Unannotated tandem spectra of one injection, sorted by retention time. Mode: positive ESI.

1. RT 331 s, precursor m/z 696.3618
177.139:21 309.239:23 384.449:16 397.298:29 422.356:17 423.325:27 453.331:47 549.042:13 575.527:24 576.587:24 577.481:100 595.282:16 627.679:37 628.230:16 637.501:46 650.334:20 678.715:83 679.311:22

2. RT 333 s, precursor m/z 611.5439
221.129:4 266.999:6 268.013:4 281.152:8 282.226:3 285.809:3 314.331:4 355.020:68 356.010:100 371.180:3 372.007:6 461.215:3 475.135:20 485.112:3 543.034:8 550.957:4 576.581:5 594.586:4

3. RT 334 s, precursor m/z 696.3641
283.225:7 288.776:6 309.347:12 396.462:10 397.238:41 423.388:100 517.322:7 549.531:9 551.018:11 576.547:14 577.515:27 595.480:10 604.607:6 627.734:14 637.534:19 646.883:7 661.503:5 679.299:38

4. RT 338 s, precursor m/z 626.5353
283.254:3 327.144:30 353.193:3 355.253:4 437.233:1 439.304:4 441.401:13 464.418:3 465.273:100 467.423:2 493.476:5 558.004:2 573.418:1 591.562:3 608.456:1 609.373:15

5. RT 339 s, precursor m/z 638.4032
263.109:3 339.241:5 341.210:15 365.290:4 367.256:4 439.324:6 453.298:100 477.353:2 524.734:1 526.143:5 580.280:2 581.138:13 582.135:80 603.396:4 620.902:2 621.453:4

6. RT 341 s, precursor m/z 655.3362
270.314:8 355.327:20 356.222:3 382.999:5 384.321:3 451.414:2 465.460:19 466.146:4 493.311:37 494.428:16 519.001:11 579.356:18 586.827:12 597.267:5 610.510:3 619.597:3 637.389:12 638.206:100

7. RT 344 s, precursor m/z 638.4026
245.191:1 339.345:2 341.308:11 365.402:6 367.198:3 438.980:4 439.518:7 453.294:100 524.957:2 526.269:3 575.523:1 580.256:2 581.158:8 582.173:44 603.312:1 621.561:3

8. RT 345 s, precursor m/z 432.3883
164.186:13 173.215:28 175.225:11 191.158:13 193.169:7 209.079:9 210.133:12 226.223:7 227.117:16 228.132:38 229.267:29 243.819:100 244.825:96 311.303:11 344.033:9 385.831:7 387.194:24 415.193:17

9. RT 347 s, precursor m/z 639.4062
339.306:5 341.182:16 342.322:4 365.318:6 368.424:2 439.265:2 440.321:15 453.256:9 454.286:100 525.142:3 525.651:3 570.659:9 580.547:2 581.288:12 582.220:5 583.310:18 604.551:2 621.283:11

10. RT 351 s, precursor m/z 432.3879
131.154:10 173.208:22 174.156:29 175.110:8 176.176:11 226.172:9 227.154:14 228.116:33 229.080:31 243.043:8 244.001:100 244.943:87 273.076:8 311.315:8 344.022:10 386.466:9 387.156:16 415.177:7

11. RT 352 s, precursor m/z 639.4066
341.357:17 342.228:8 365.309:6 366.447:3 367.215:4 368.239:3 378.442:2 425.914:2 440.418:14 449.831:2 453.203:12 454.262:100 525.922:3 581.129:6 582.994:2 604.449:5 621.559:3 622.319:2

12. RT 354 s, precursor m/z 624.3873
184.135:18 185.184:3 186.135:2 327.203:5 351.282:1 359.164:1 424.222:3 439.296:100 463.380:13 607.387:2

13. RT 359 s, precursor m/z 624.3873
184.074:20 185.015:4 186.125:2 327.207:8 359.218:2 424.189:3 439.293:100 463.272:17 607.074:2

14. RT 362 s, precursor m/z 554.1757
184.190:9 185.227:3 279.040:2 299.900:4 316.234:2 327.154:17 361.318:2 367.312:2 371.087:8 463.317:2 482.452:2 486.137:2 493.452:2 519.326:6 535.306:41 536.057:12 536.610:21 537.346:100

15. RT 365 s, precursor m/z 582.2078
223.224:3 283.176:1 297.178:2 355.097:12 370.875:100 439.357:7 440.320:43 441.425:13 463.550:2 518.793:11 536.010:3 563.423:2 564.266:2 565.341:8

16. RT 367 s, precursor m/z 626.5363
327.163:24 353.205:3 355.223:3 437.402:3 439.417:5 440.372:3 441.383:15 464.366:3 465.287:100 467.430:1 591.418:1 608.404:2 609.312:20

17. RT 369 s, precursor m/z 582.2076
223.264:2 281.080:3 283.245:4 297.185:1 313.373:2 354.959:11 370.311:6 370.988:100 439.307:8 440.303:75 441.385:19 514.245:2 518.946:10 536.249:4 537.463:2 563.724:2 564.417:4 565.229:6

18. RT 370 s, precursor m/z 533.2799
133.034:11 289.234:11 313.358:15 327.398:60 337.180:14 396.820:15 405.409:24 412.271:16 433.247:74 448.283:34 449.223:11 451.280:24 464.983:100 475.960:18 487.178:18 497.379:32 515.404:57 516.231:39

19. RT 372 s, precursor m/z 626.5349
283.182:1 327.268:21 328.222:2 353.201:3 355.304:5 437.388:3 439.427:4 440.471:2 441.423:10 465.309:100 591.394:1 608.867:1 609.486:14

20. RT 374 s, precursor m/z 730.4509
184.027:15 265.182:3 299.046:13 433.091:3 455.494:7 459.182:3 474.902:14 493.234:10 543.545:3 548.091:4 554.494:7 581.364:4 604.688:8 623.680:14 645.182:4 661.956:7 672.580:8 713.326:100

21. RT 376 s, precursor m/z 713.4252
272.818:2 397.412:4 437.285:13 439.359:100 440.275:11 459.545:2 551.410:9 553.235:5 579.636:2 586.595:7 602.217:6 609.584:7 645.407:42 666.631:10 695.561:7

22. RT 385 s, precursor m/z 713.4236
269.037:5 327.235:8 425.455:2 439.347:100 440.432:18 467.683:5 496.545:2 551.550:28 577.323:12 636.307:6 641.238:5 645.397:54 652.824:10 654.364:2 666.957:10 676.593:6 695.636:3

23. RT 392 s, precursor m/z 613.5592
222.175:11 270.134:9 283.132:10 313.284:14 314.282:14 339.225:18 340.385:27 355.264:28 355.956:51 356.961:100 358.098:80 374.074:17 402.039:9 452.188:12 477.164:28 578.575:23 595.616:27 596.343:49

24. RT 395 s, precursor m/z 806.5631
272.091:3 301.038:6 435.403:10 464.380:51 482.043:16 482.818:3 502.130:8 507.093:8 539.364:3 656.866:5 669.817:10 675.727:3 679.818:3 737.727:3 738.352:17 759.865:6 787.934:17 788.518:100

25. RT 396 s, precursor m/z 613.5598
219.100:14 313.358:28 314.273:35 339.319:24 340.187:17 341.230:12 342.136:8 355.143:18 356.151:96 357.088:95 358.092:77 423.672:9 452.445:12 477.085:14 544.356:17 578.653:24 595.565:73 596.441:100

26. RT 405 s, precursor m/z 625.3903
168.055:1 184.061:16 185.144:8 186.141:7 263.104:1 327.242:7 328.296:4 359.273:2 360.211:2 424.247:3 425.301:5 439.372:15 440.303:100 463.332:17 464.302:17 488.846:2 556.634:2 607.545:3

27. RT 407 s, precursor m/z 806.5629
366.182:3 464.505:78 481.948:6 601.692:6 604.230:11 606.364:3 626.773:5 637.909:2 638.591:8 640.727:2 670.589:7 686.590:7 724.545:4 738.311:13 748.545:3 788.447:100 789.282:11 789.818:3

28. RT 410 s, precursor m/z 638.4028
184.064:31 185.075:8 186.194:3 198.139:4 339.259:3 341.247:9 359.089:1 365.262:4 367.173:3 373.243:1 424.303:1 438.213:6 439.359:18 453.305:100 580.061:17 595.166:2 603.172:3 621.391:3

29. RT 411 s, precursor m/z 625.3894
184.167:21 185.154:11 186.151:10 263.161:2 327.128:9 328.098:3 359.168:2 360.177:2 424.169:4 425.164:4 439.249:11 440.307:100 463.270:16 464.282:15 488.190:2 582.261:2 589.487:1 607.382:1

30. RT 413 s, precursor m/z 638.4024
168.108:1 184.144:26 185.092:8 186.147:3 198.162:3 339.213:2 341.260:10 365.337:3 367.217:1 438.276:3 439.376:12 453.308:100 463.665:1 477.456:2 580.057:18 603.516:2 621.408:4

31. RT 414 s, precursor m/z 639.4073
184.026:9 184.999:3 186.126:4 339.296:4 341.240:11 342.366:6 365.382:8 366.254:3 438.236:4 439.265:3 440.428:12 453.303:12 454.296:100 580.520:3 581.237:15 604.484:4 621.393:4 622.223:4

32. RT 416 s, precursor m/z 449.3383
191.139:6 193.086:20 227.040:5 236.029:100 268.860:9 296.136:5 313.256:34 322.767:6 343.949:8 380.805:62 402.759:18 403.421:6 421.135:8 429.039:6 429.679:8 431.442:38 432.277:22 433.050:35

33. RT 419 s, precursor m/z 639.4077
184.029:12 185.157:5 186.202:3 198.134:2 339.263:5 341.294:6 342.306:6 365.225:3 367.182:3 425.141:4 438.229:2 439.445:3 440.391:13 453.279:11 454.294:100 556.746:2 581.150:14 622.416:5

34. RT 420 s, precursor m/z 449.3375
154.195:14 171.096:8 185.141:5 193.170:10 234.961:12 236.146:100 263.324:5 288.899:8 296.232:15 313.170:10 315.220:5 321.227:5 380.809:37 388.947:9 391.008:15 431.424:13 432.384:36 433.128:31

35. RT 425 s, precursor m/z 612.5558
221.220:6 266.865:5 268.124:6 281.030:9 311.280:11 313.264:27 339.230:25 341.327:16 355.146:62 356.040:33 357.092:100 451.167:11 489.014:6 493.169:5 577.432:26 578.307:4 594.770:22 595.495:17

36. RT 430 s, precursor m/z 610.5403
221.127:8 267.053:6 281.118:11 311.269:3 313.338:7 337.285:5 354.996:100 356.183:2 370.938:8 414.757:2 542.835:1 575.506:8 576.915:1 592.877:13 593.573:3

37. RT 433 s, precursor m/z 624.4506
168.025:6 184.049:100 185.043:40 186.048:25 245.188:2 263.181:1 327.203:16 359.066:11 381.098:2 402.202:3 424.134:29 439.309:13 463.269:44 581.216:8 606.760:3 607.486:3

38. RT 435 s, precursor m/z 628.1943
264.316:4 265.323:18 327.161:27 328.253:12 353.189:4 355.147:59 371.108:16 428.347:3 439.289:7 447.547:6 453.311:4 465.385:32 466.372:100 467.353:33 595.577:6 609.565:12 610.339:24 611.443:3

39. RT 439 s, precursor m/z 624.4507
167.948:5 184.075:100 185.052:39 186.125:23 263.202:2 305.111:1 325.075:2 327.163:14 359.023:14 402.156:2 424.163:24 439.353:7 463.280:44 581.345:8 606.620:1 607.385:2

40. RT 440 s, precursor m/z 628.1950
264.328:25 265.206:14 327.219:21 328.253:12 355.220:38 370.920:3 439.328:10 445.141:4 447.415:9 465.365:20 466.272:100 467.435:27 560.029:4 585.825:3 595.370:4 596.378:5 609.385:11 610.345:33

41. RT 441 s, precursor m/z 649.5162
184.041:100 185.094:26 186.018:15 227.172:2 362.442:2 488.358:1 512.720:2 580.711:2 586.375:2 631.566:8 632.406:3 640.844:3

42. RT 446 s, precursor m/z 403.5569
151.191:8 177.185:6 190.049:4 267.008:22 277.033:66 283.274:11 291.303:7 303.221:13 311.375:8 320.998:7 327.306:45 334.879:81 339.288:17 345.091:6 357.223:63 368.276:6 385.232:100 386.340:19

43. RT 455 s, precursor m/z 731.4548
271.909:8 331.689:13 341.960:22 430.096:21 504.051:16 531.635:34 594.689:21 596.437:34 624.380:100 625.364:7 626.586:16 662.364:7 667.599:20 671.494:13 687.231:13 713.545:8 714.273:6 720.195:43

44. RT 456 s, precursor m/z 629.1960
223.125:3 327.167:9 328.339:5 329.355:5 355.187:95 356.186:7 372.096:7 423.260:3 439.289:37 453.350:4 466.367:10 467.328:100 468.467:4 593.351:8 598.522:4 610.246:10 610.761:2 611.412:15

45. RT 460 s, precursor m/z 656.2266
207.213:13 223.107:29 266.937:7 281.209:4 297.069:3 354.991:49 356.196:6 370.857:100 383.222:14 428.858:3 444.965:28 466.385:7 467.450:4 493.527:3 587.872:4 592.644:12 610.277:4 638.257:6

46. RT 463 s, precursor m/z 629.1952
327.313:10 328.279:7 355.183:95 357.424:3 370.873:5 373.229:5 428.031:3 439.318:29 448.383:4 466.398:6 467.296:100 468.348:12 560.757:6 570.398:4 593.325:8 593.947:3 610.587:13 611.326:23

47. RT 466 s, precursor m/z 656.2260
207.083:8 223.133:34 266.925:17 281.069:5 355.099:77 356.248:18 370.859:100 383.191:28 429.148:8 444.372:5 444.997:35 465.282:5 466.436:14 467.335:15 480.538:5 494.378:13 592.793:12 638.344:15

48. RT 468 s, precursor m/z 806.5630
464.422:65 482.066:27 562.182:1 621.507:2 626.396:6 690.455:1 708.674:2 737.864:2 759.594:2 787.685:2 788.385:100

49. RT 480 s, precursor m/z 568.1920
267.199:7 269.140:9 281.221:3 311.137:3 330.317:3 355.224:3 371.159:13 499.955:3 509.592:5 512.768:3 518.778:100 521.987:5 523.010:11 533.126:4 549.230:3 549.961:4 550.510:14 559.547:5

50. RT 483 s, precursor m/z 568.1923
252.862:5 257.319:4 349.180:15 355.170:11 368.270:9 369.859:4 371.019:64 449.774:4 499.667:16 504.321:5 518.150:17 518.940:100 521.998:13 523.321:6 524.189:10 549.506:34 550.028:6 551.108:13

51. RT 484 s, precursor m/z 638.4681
167.979:6 184.054:100 185.091:36 186.028:21 198.110:4 341.173:19 365.361:7 367.366:4 373.245:10 424.215:7 438.124:20 439.299:41 453.398:5 580.204:12 589.245:10 595.403:8 603.317:4 621.224:8

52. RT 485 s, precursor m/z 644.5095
370.046:3 371.182:11 439.336:5 453.324:2 464.251:14 482.162:6 508.504:5 533.316:4 570.683:4 573.231:3 575.999:4 585.299:49 585.854:4 597.772:3 613.596:3 614.612:6 626.467:100 627.420:8

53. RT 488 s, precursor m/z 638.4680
168.031:5 184.048:100 185.059:35 186.171:23 339.256:4 341.246:12 365.198:6 367.305:4 373.222:9 424.229:7 438.093:17 439.289:33 453.391:8 580.226:3 589.260:13 595.418:8 603.463:3 621.535:3

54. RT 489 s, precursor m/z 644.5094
251.217:4 369.184:9 370.262:8 371.199:26 373.049:3 387.181:14 430.276:4 464.356:23 483.283:5 486.043:3 497.409:3 539.219:3 576.831:8 585.305:26 609.539:4 621.723:6 626.348:100 627.317:5

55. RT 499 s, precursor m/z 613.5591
300.915:10 313.321:44 314.228:20 340.341:35 341.234:19 355.061:20 356.051:68 356.970:92 358.160:99 452.249:16 466.314:9 476.907:25 488.097:10 544.447:21 545.034:26 578.529:35 583.634:14 595.456:100

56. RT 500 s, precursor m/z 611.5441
221.183:7 267.025:9 268.150:4 280.842:14 282.019:11 313.311:6 314.218:5 338.307:5 355.090:67 356.015:100 371.996:5 487.459:4 542.837:5 567.289:4 576.572:7 593.107:6 593.804:10 594.563:5

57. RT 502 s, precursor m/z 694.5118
307.126:12 395.373:100 397.428:100 421.216:52 423.187:33 425.320:9 454.690:12 458.410:11 557.808:45 563.639:21 575.504:97 592.038:11 603.415:27 625.658:44 634.856:15 636.352:30 659.489:27 677.307:40

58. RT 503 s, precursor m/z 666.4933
333.058:18 347.242:15 363.309:11 367.322:100 369.337:25 393.165:30 395.225:10 439.414:29 453.377:8 486.460:26 504.411:9 529.738:7 575.467:9 589.270:13 603.349:21 628.177:7 648.549:25 649.435:38

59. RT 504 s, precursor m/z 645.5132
221.279:8 385.709:5 389.106:14 391.319:11 405.291:13 447.295:31 465.681:7 477.415:32 489.453:16 505.366:8 571.503:40 599.348:9 603.720:6 609.625:6 613.594:5 615.368:9 617.564:9 627.399:100

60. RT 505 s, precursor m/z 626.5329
264.227:100 327.278:23 353.220:3 355.189:4 434.100:2 437.403:2 446.218:35 448.383:11 464.346:18 465.316:87 467.395:1 493.323:2 557.759:2 591.416:1 595.533:1 609.426:9

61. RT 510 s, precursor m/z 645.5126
221.131:12 273.177:7 277.163:13 373.190:5 419.215:6 447.311:54 449.365:11 464.358:6 465.452:6 477.409:28 489.374:8 505.317:7 571.479:50 575.455:12 576.836:27 599.594:6 617.271:17 627.443:100

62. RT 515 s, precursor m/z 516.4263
215.225:4 243.074:25 285.129:4 311.182:7 311.818:2 327.050:9 341.379:27 353.182:2 355.217:100 369.455:2 374.273:2 383.409:7 430.817:8 448.165:16 453.425:10 481.415:87 498.416:5 499.322:4

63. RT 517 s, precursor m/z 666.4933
249.158:10 333.362:12 349.059:11 367.159:100 369.333:23 393.217:38 395.346:15 486.500:53 504.506:37 505.438:14 543.128:12 575.500:16 589.195:31 597.712:10 603.316:34 621.024:22 648.480:25 649.494:63

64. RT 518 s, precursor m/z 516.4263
122.046:5 243.217:24 257.273:10 259.099:17 287.045:6 327.309:33 341.332:12 355.279:100 433.960:8 447.669:11 448.271:16 453.496:16 471.000:14 473.856:7 474.455:4 481.417:75 498.660:10 499.302:52

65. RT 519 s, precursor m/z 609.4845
289.320:1 340.179:2 353.134:2 355.158:2 365.382:3 448.408:1 453.318:10 454.321:100 472.849:10 524.133:1 540.749:12 549.413:1 573.506:2 577.652:2 586.325:2 591.344:7 592.416:4

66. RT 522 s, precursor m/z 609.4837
164.871:1 355.318:2 371.235:1 407.041:1 453.445:12 454.289:100 472.871:10 495.258:3 540.867:13 546.225:1 549.415:1 551.313:3 562.779:1 566.954:1 577.363:2 579.591:4 591.447:7 592.446:5

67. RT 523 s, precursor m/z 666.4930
333.143:8 347.177:14 363.292:16 367.302:100 369.237:18 393.240:14 453.477:11 486.463:42 504.425:39 529.862:5 580.998:9 589.157:10 603.297:23 608.246:28 621.068:7 631.499:6 648.458:28 649.330:55

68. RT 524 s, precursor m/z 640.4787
186.225:1 196.082:2 265.310:4 341.207:100 342.350:5 343.261:2 366.136:3 367.295:38 369.244:5 465.238:5 479.281:8 493.412:4 577.451:9 589.375:2 605.509:2 608.689:3 622.844:4 623.515:22

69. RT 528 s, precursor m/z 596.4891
168.991:5 297.176:3 298.162:3 299.205:4 322.956:5 325.219:27 347.398:4 407.076:16 453.425:17 454.200:9 455.280:100 463.140:5 527.697:3 550.600:4 551.185:3 578.411:8 579.284:18 581.805:3

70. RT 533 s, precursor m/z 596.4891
297.131:12 299.310:9 325.345:48 340.275:8 347.279:11 407.075:69 435.091:6 453.275:28 454.334:20 455.329:100 463.513:12 519.411:10 527.806:10 528.745:8 550.433:18 551.058:15 579.310:17 581.556:10

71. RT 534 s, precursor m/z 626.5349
264.207:100 313.307:1 327.185:16 353.282:2 355.359:2 434.313:2 444.280:1 446.221:40 464.340:18 465.298:57 493.654:1 609.296:4

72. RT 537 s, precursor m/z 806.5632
184.080:6 281.352:4 464.336:35 482.124:14 527.271:3 620.870:2 626.321:2 643.867:3 670.598:3 704.498:3 706.310:2 717.536:3 722.420:2 737.833:4 746.135:2 760.861:2 773.410:2 788.328:100

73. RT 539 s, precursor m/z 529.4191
199.089:10 201.053:23 207.068:17 229.087:14 255.282:10 271.040:8 273.230:11 293.185:12 298.050:11 311.385:15 392.990:12 460.809:85 461.670:33 469.499:11 493.552:11 494.453:87 511.306:57 512.139:100

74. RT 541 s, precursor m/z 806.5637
184.041:18 247.091:1 380.358:5 427.411:2 464.395:50 482.117:17 503.273:2 520.307:3 562.909:1 626.131:3 661.340:7 664.319:2 738.464:8 759.772:2 760.597:3 763.404:4 778.495:3 788.348:100

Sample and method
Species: Mus musculus
Acquired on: LTQ-FT Thermo Scientific
Study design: Lipid droplets were isolated from hepatocytes of mice that were fed normal chow, fasted, or fed a high-fat diet. Lipidomic profiles of triacylglycerols and phospholipids were compared to see how nutritional stress changes the lipid droplet lipidome.
Preparation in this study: Lipid droplets isolated from mouse liver, lipids extracted, diluted 1:50 for TG and 1:3 for phospholipids; reverse-phase C18 UHPLC (Hypersil GOLD) with positive ESI on LTQ-FT Ultra.
Material: hepatocyte lipid droplets
Treatment: fed normal chow diet
Method: phospholipid positive mode LC-MS, FT-ICR
Genotype: wild type
Dataset: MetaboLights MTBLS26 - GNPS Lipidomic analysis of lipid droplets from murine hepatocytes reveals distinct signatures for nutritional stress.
